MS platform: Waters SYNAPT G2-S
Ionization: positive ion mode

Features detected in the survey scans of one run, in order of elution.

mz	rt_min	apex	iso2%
115.400	13.49	5.7e2	-
182.717	13.49	5.7e2	-
180.417	13.49	5.2e2	-
115.423	13.49	5.2e2	-
115.871	13.50	1.1e3	-
115.734	13.50	8.1e2	-
114.098	13.50	7.9e2	-
114.168	13.50	6.8e2	-
182.671	13.50	6.7e2	-
115.838	13.50	6.6e2	-
182.659	13.50	5.5e2	-
180.541	13.50	5.1e2	-
115.831	13.52	1.5e3	-
115.804	13.52	8.5e2	-
114.078	13.52	8.0e2	-
115.330	13.52	7.7e2	-
115.849	13.52	7.3e2	-
724.336	13.52	7.3e2	-
114.159	13.52	7.0e2	-
115.943	13.52	6.0e2	-
114.147	13.52	5.7e2	-
115.539	13.52	5.7e2	-
115.326	13.52	5.4e2	-
115.475	13.52	5.3e2	-
115.313	13.52	5.2e2	-
182.749	13.52	5.1e2	-
117.979	13.52	5.0e2	-
115.796	13.54	1.6e3	-
115.352	13.54	9.5e2	-
114.106	13.54	9.5e2	-
114.031	13.54	7.8e2	-
115.708	13.54	7.6e2	-
115.304	13.54	7.0e2	-
114.188	13.54	6.6e2	-
114.207	13.54	6.6e2	-
115.783	13.54	5.8e2	-
116.723	13.54	5.5e2	-
182.654	13.54	5.4e2	-
182.119	13.54	5.2e2	-
115.654	13.54	5.0e2	-
120.579	13.55	6.2e2	-
182.837	13.55	5.9e2	-
182.561	13.55	5.7e2	-
449.200	13.55	5.0e2	-
114.211	13.55	4.9e2	-
115.713	13.57	1.1e3	-
115.864	13.57	8.0e2	-
115.771	13.57	7.4e2	-
114.089	13.57	7.4e2	-
638.300	13.57	6.7e2	-
115.675	13.57	6.4e2	-
115.650	13.57	5.7e2	-
182.745	13.57	5.3e2	-
115.723	13.59	1.4e3	-
115.857	13.59	8.8e2	-
115.267	13.59	6.3e2	-
115.363	13.59	6.0e2	-
114.044	13.59	5.5e2	-
182.814	13.59	5.3e2	-
760.226	13.61	7.8e2	-
115.764	13.61	7.3e2	-
363.164	13.61	7.1e2	-
182.642	13.61	6.9e2	-
115.908	13.61	6.7e2	-
810.373	13.61	6.3e2	-
115.817	13.61	6.1e2	-
182.084	13.61	6.1e2	-
182.139	13.61	5.1e2	-
116.655	13.61	4.8e2	-
115.801	13.62	6.5e2	-
115.451	13.62	6.5e2	-
120.594	13.62	5.8e2	-
115.903	13.62	5.5e2	-
115.895	13.62	5.4e2	-
182.191	13.62	5.4e2	-
115.641	13.62	5.2e2	-
120.623	13.62	5.1e2	-
114.007	13.64	9.8e2	-
115.666	13.64	9.3e2	-
114.074	13.64	9.1e2	-
115.719	13.64	9.0e2	-
115.321	13.64	8.3e2	-
114.059	13.64	7.1e2	-
115.334	13.64	6.5e2	-
115.274	13.64	5.3e2	-
115.672	13.66	9.1e2	-
182.694	13.67	8.1e2	-
115.374	13.67	5.3e2	-
385.146	13.69	1.0e3	-
120.535	13.69	5.3e2	-
401.120	13.71	1.5e3	-
213.073	13.71	5.5e2	-
115.845	13.71	5.4e2	-
375.098	13.71	5.0e2	-
299.109	13.74	2.4e3	-
315.083	13.74	1.9e3	-
471.182	13.75	8.0e2	-
359.124	13.75	4.9e2	-
138.055	13.77	8.0e2	-
745.266	13.77	5.5e2	-
283.129	13.79	9.0e2	-
573.193	13.79	7.1e2	-
643.255	13.79	5.9e2	-
136.062	13.81	1.5e3	-
487.156	13.81	9.5e2	-
659.229	13.81	6.6e2	-
557.219	13.81	6.3e2	-
236.149	13.81	5.9e2	-
117.102	13.82	1.0e3	-
126.055	13.82	7.8e2	-
254.102	13.84	8.6e2	-
226.107	13.87	2.5e3	-
313.139	13.87	5.8e2	-
156.065	13.87	5.3e2	-
764.636	13.87	5.0e2	-
144.102	13.89	6.0e2	-
252.109	13.91	6.1e2	-
799.246	13.93	6.4e2	82
779.151	13.98	6.1e2	45
800.247	14.01	5.0e2	-
126.055	14.07	5.2e2	-
189.179	14.11	8.0e2	-
516.542	14.13	8.3e2	-
837.244	14.18	7.7e2	-
516.540	14.21	8.1e2	-
341.018	14.23	1.1e3	-
429.091	14.23	6.7e2	-
282.052	14.23	5.4e2	-
503.109	14.23	5.1e2	-
355.069	14.31	1.5e3	-
542.563	14.33	6.9e2	-
415.035	14.34	1.0e3	-
281.051	14.36	1.7e3	-
429.087	14.36	7.3e2	-
570.595	14.39	1.5e3	13
822.748	14.39	5.5e2	-
266.999	14.39	4.8e2	-
689.197	14.43	5.5e2	-
797.734	14.43	4.8e2	-
796.734	14.45	5.3e2	-
848.771	14.45	5.0e2	-
356.070	14.46	7.1e2	-
808.735	14.46	5.2e2	-
836.767	14.46	4.8e2	-
824.773	14.51	5.7e2	-
820.737	14.51	5.6e2	-
822.752	14.54	7.2e2	-
779.150	14.54	5.1e2	-
326.965	14.54	4.9e2	-
843.676	14.54	4.9e2	-
522.596	14.58	1.4e3	-
810.754	14.58	7.4e2	-
834.752	14.58	5.0e2	-
835.244	14.59	2.0e3	-
831.679	14.59	5.6e2	-
845.693	14.59	5.5e2	-
665.580	14.63	6.1e2	-
523.599	14.63	5.6e2	-
207.032	14.63	4.9e2	-
824.763	14.65	5.9e2	25
504.108	14.73	5.0e2	-
779.144	14.75	5.1e2	-
824.769	14.78	5.4e2	-
552.634	14.85	9.9e2	-
282.051	14.86	5.4e2	-
665.584	14.88	5.0e2	-
423.198	14.95	9.2e2	-
439.172	14.95	6.3e2	-
665.579	15.03	6.0e2	-
503.106	15.11	8.5e2	-
339.373	15.17	4.9e2	-
169.133	15.20	8.2e2	-
530.527	15.23	5.6e2	-
356.070	15.35	5.2e2	-
460.477	15.40	5.0e2	-
762.217	15.42	1.8e3	-
689.198	15.52	6.8e2	-
194.154	15.65	6.5e2	-
780.155	15.67	5.6e2	-
241.272	15.74	9.3e2	-
837.235	15.82	6.8e2	-
570.599	15.89	5.7e2	-
258.279	15.90	6.2e2	-
348.325	15.94	5.5e2	-
388.393	16.01	1.7e3	-
614.180	16.01	8.3e2	-
522.596	16.04	5.7e2	-
326.378	16.06	1.1e3	-
538.166	16.09	9.6e2	-
281.090	16.09	5.9e2	-
401.220	16.13	5.0e2	-
688.198	16.17	1.8e3	-
366.408	16.21	4.9e2	-
528.513	16.24	6.5e2	-
799.244	16.31	6.9e2	-
516.539	16.33	8.2e2	-
780.158	16.33	6.7e2	-
460.477	16.34	6.9e2	-
279.093	16.49	9.7e2	-
570.599	16.49	5.6e2	-
